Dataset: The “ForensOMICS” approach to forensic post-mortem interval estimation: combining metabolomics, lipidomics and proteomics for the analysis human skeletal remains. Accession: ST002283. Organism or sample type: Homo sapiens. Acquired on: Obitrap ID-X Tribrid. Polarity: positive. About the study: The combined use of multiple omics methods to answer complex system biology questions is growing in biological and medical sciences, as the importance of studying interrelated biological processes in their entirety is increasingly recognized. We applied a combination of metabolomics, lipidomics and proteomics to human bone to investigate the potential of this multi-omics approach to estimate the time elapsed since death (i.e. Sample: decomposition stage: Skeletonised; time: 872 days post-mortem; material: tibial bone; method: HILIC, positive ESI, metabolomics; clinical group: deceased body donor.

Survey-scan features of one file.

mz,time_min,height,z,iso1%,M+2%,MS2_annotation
777.568,1.80,9.1e5,1,44,-,
487.360,1.80,8.1e5,1,50,33,
790.614,1.80,6.9e5,-,-,-,
865.620,1.80,6.6e5,1,77,-,
705.510,1.80,6.4e5,-,-,-,
953.672,1.80,6.0e5,1,53,-,
744.581,1.81,6.3e6,1,43,10,
570.456,1.81,2.9e6,1,30,-,
642.492,1.81,2.0e6,1,50,-,C36H68NO8+
556.441,1.81,1.6e6,-,-,-,
512.414,1.81,1.6e6,-,-,-,
173.461,1.81,1.2e6,-,-,-,
312.252,1.81,8.9e5,-,-,-,
615.485,1.81,8.9e5,-,-,-,
442.316,1.81,8.1e5,-,-,-,
414.321,1.81,7.0e5,-,-,-,
909.646,1.81,6.3e5,1,68,-,
538.372,1.81,6.2e5,-,-,-,
502.373,1.81,5.7e5,-,-,-,
451.341,1.81,5.5e5,-,-,-,
297.241,1.83,1.1e7,1,22,3,
335.219,1.83,4.8e6,1,21,-,
337.234,1.83,2.9e6,-,-,-,
315.252,1.83,2.0e6,-,-,-,
366.300,1.83,6.5e5,-,-,-,
329.247,1.83,6.0e5,-,-,-,
300.252,1.83,5.9e5,-,-,-,
437.325,1.83,5.3e5,-,-,-,
997.699,1.83,5.3e5,-,-,-,
860.664,1.84,1.2e7,1,45,13,
788.607,1.84,7.8e6,1,43,-,
330.263,1.84,3.3e6,-,-,-,C18H36NO4+
395.363,1.84,2.5e6,1,27,-,
483.877,1.84,2.4e6,-,-,-,
614.482,1.84,2.3e6,-,-,-,
658.509,1.84,1.9e6,1,38,-,
380.316,1.84,1.7e6,-,-,-,
600.467,1.84,1.3e6,-,-,-,
412.305,1.84,1.1e6,-,-,-,
449.325,1.84,1.1e6,-,-,-,
426.321,1.84,9.3e5,-,-,-,
966.718,1.84,8.1e5,-,-,-,
326.268,1.84,7.6e5,-,-,-,C19H36NO3+
294.214,1.84,7.3e5,-,-,-,
304.190,1.84,7.2e5,-,-,-,
269.210,1.84,6.9e5,-,-,-,
286.237,1.84,6.8e5,-,-,-,
303.231,1.84,6.7e5,-,-,-,
346.258,1.84,6.4e5,-,-,-,
608.457,1.84,6.1e5,-,-,-,
428.300,1.84,5.6e5,-,-,-,
345.243,1.84,5.6e5,-,-,-,
414.284,1.84,5.6e5,-,-,-,
307.237,1.84,5.5e5,-,-,-,
294.205,1.84,5.3e5,-,-,-,
948.717,1.85,1.4e7,1,54,17,
904.690,1.85,1.4e7,1,49,19,
992.743,1.85,9.8e6,1,65,20,
832.633,1.85,9.4e6,1,44,12,
876.659,1.85,8.8e6,1,51,14,
920.685,1.85,7.2e6,1,51,16,
322.200,1.85,7.2e6,1,19,-,C18H28NO4+
342.263,1.85,3.2e6,1,19,-,C19H36NO4+
702.534,1.85,1.7e6,1,33,-,
644.494,1.85,1.3e6,-,-,-,
324.252,1.85,1.0e6,1,30,-,
688.519,1.85,8.6e5,-,-,-,
356.279,1.85,7.1e5,-,-,-,
467.336,1.85,6.1e5,1,44,-,
482.347,1.85,6.1e5,-,-,-,
746.560,1.85,5.8e5,1,42,-,
587.428,1.85,5.7e5,-,-,-,
453.416,1.85,5.4e5,-,-,-,
327.231,1.86,5.8e5,-,-,-,
483.375,1.87,4.3e6,1,17,-,
228.195,1.87,6.2e5,-,-,-,
505.389,1.88,9.5e6,2,65,-,
469.360,1.88,2.4e6,2,52,-,
518.888,1.89,5.6e5,-,-,-,
527.401,1.90,1.5e7,2,57,-,
272.221,1.90,8.3e5,-,-,-,
229.143,1.90,6.3e5,-,-,-,
470.362,1.90,5.9e5,-,-,-,
506.893,1.90,5.7e5,-,-,-,
549.414,1.91,2.0e7,2,62,-,
491.373,1.91,6.3e6,2,58,-,
299.257,1.91,5.5e6,1,22,-,C18H35O3+
725.519,1.91,5.4e6,2,80,-,
281.247,1.91,1.6e6,1,24,-,
291.195,1.91,1.5e6,1,26,-,C18H27O3+
314.231,1.91,1.2e6,-,-,-,
540.902,1.91,7.6e5,2,50,-,
345.227,1.91,5.7e5,-,-,-,
571.427,1.92,2.8e7,2,64,-,
513.386,1.92,1.0e7,2,58,-,
964.712,1.92,5.0e6,1,54,-,
747.532,1.92,5.0e6,2,91,-,
769.545,1.92,4.4e6,2,83,-,
711.503,1.92,3.5e6,2,86,-,
689.490,1.92,3.4e6,2,108,-,
791.557,1.92,2.5e6,2,124,-,
317.268,1.92,1.5e6,1,21,-,
263.236,1.92,1.4e6,1,26,-,C18H31O+
533.716,1.92,1.0e6,-,-,-,
362.253,1.92,9.0e5,-,-,-,
301.215,1.92,9.0e5,-,-,-,
394.331,1.92,8.0e5,-,-,-,
410.290,1.92,6.7e5,-,-,-,
593.440,1.93,3.2e7,2,65,-,
535.399,1.93,1.5e7,2,68,-,
258.206,1.93,9.0e6,1,13,-,C14H28NO3+
311.221,1.93,4.0e6,1,20,-,C18H31O4+
240.195,1.93,2.9e6,1,13,-,
733.516,1.93,2.7e6,2,96,-,
173.459,1.93,2.6e6,-,-,-,
755.529,1.93,2.6e6,2,77,-,
309.205,1.93,2.0e6,1,21,-,C18H29O4+
329.231,1.93,1.6e6,1,15,-,C18H33O5+
324.216,1.93,1.3e6,-,-,-,C18H30NO4+
548.392,1.93,1.1e6,3,100,-,
814.574,1.93,9.7e5,2,59,-,
562.914,1.93,9.7e5,-,-,-,
392.316,1.93,8.9e5,-,-,-,
328.247,1.93,8.2e5,-,-,-,
344.242,1.93,8.2e5,-,-,-,
563.067,1.95,1.4e6,3,81,-,
534.051,1.95,9.0e5,3,64,-,
584.927,1.95,7.1e5,2,79,-,
615.453,1.96,4.7e7,2,68,-,
557.412,1.96,1.8e7,2,58,-,
313.236,1.96,1.2e7,1,16,-,C18H33O4+
594.945,1.96,2.6e6,-,-,-,
813.571,1.96,2.2e6,2,88,-,
835.584,1.96,1.9e6,2,71,-,
799.555,1.96,1.8e6,2,61,-,
777.542,1.96,1.8e6,2,70,-,
879.610,1.96,1.3e6,-,-,-,
857.597,1.96,1.1e6,2,149,-,
292.190,1.96,1.1e6,1,20,-,C17H26NO3+
577.743,1.96,1.0e6,3,76,-,
607.094,1.96,8.4e5,3,65,-,
483.331,1.96,7.2e5,1,40,-,
398.290,1.96,6.9e5,1,19,-,
606.941,1.96,6.8e5,-,-,-,
549.061,1.96,6.6e5,-,-,-,
579.425,1.97,2.3e7,2,68,-,
539.048,1.97,8.8e5,3,63,-,
553.724,1.97,7.6e5,3,56,-,
524.707,1.97,5.7e5,3,52,-,
637.467,1.98,6.0e7,2,67,-,
601.438,1.98,3.3e7,2,65,-,
821.568,1.98,1.3e6,2,75,-,
354.263,1.98,1.0e6,1,24,-,C20H36NO4+
592.418,1.98,9.5e5,3,91,-,
650.966,1.98,6.4e5,-,-,-,
621.769,1.98,6.2e5,-,-,-,
880.111,1.98,6.2e5,-,-,-,
568.399,1.98,5.5e5,3,109,-,
659.480,1.99,7.3e7,2,71,-,
681.492,1.99,5.4e7,2,73,-,
623.451,1.99,3.3e7,2,71,-,
244.190,1.99,4.1e6,1,15,-,C13H26NO3+
226.179,1.99,1.6e6,1,18,-,
309.225,1.99,1.1e6,-,-,-,
378.300,1.99,8.4e5,1,27,-,C23H40NO3+
563.736,1.99,7.0e5,-,-,-,
565.409,1.99,6.9e5,2,52,-,
843.581,1.99,6.1e5,2,118,-,
901.623,1.99,6.0e5,2,117,-,
866.096,1.99,5.6e5,-,-,-,
448.341,1.99,5.3e5,-,-,-,
683.499,2.00,1.6e6,-,-,-,
672.979,2.00,8.2e5,-,-,-,
636.951,2.00,5.3e5,-,-,-,
288.216,2.01,6.8e5,-,-,-,C15H30NO4+
325.273,2.01,6.3e5,-,-,-,C20H37O3+
703.505,2.02,6.9e7,2,79,-,
645.464,2.02,3.2e7,2,78,-,
682.495,2.02,1.7e7,-,-,-,
682.997,2.02,5.8e6,-,-,-,
308.221,2.02,4.2e6,-,-,-,C18H30NO3+
334.266,2.02,1.7e6,-,-,-,
426.300,2.02,1.3e6,1,32,-,C27H40NO3+
428.315,2.02,1.2e6,1,38,-,
251.200,2.02,8.5e5,1,15,-,C16H27O2+
340.248,2.02,8.1e5,-,-,-,C19H34NO4+
694.991,2.02,7.6e5,-,-,-,
518.367,2.02,7.6e5,-,-,-,
261.220,2.02,6.6e5,-,-,-,
251.184,2.02,6.6e5,-,-,-,
361.294,2.02,6.5e5,-,-,-,
356.248,2.02,6.2e5,-,-,-,
587.423,2.02,6.2e5,1,43,-,
725.518,2.03,7.4e7,2,84,-,
667.477,2.03,4.4e7,2,74,-,
372.238,2.03,1.4e6,1,28,-,
326.377,2.03,6.2e5,-,-,-,
685.483,2.03,6.1e5,-,-,-,
412.305,2.03,5.9e5,-,-,-,
410.256,2.03,5.7e5,-,-,-,
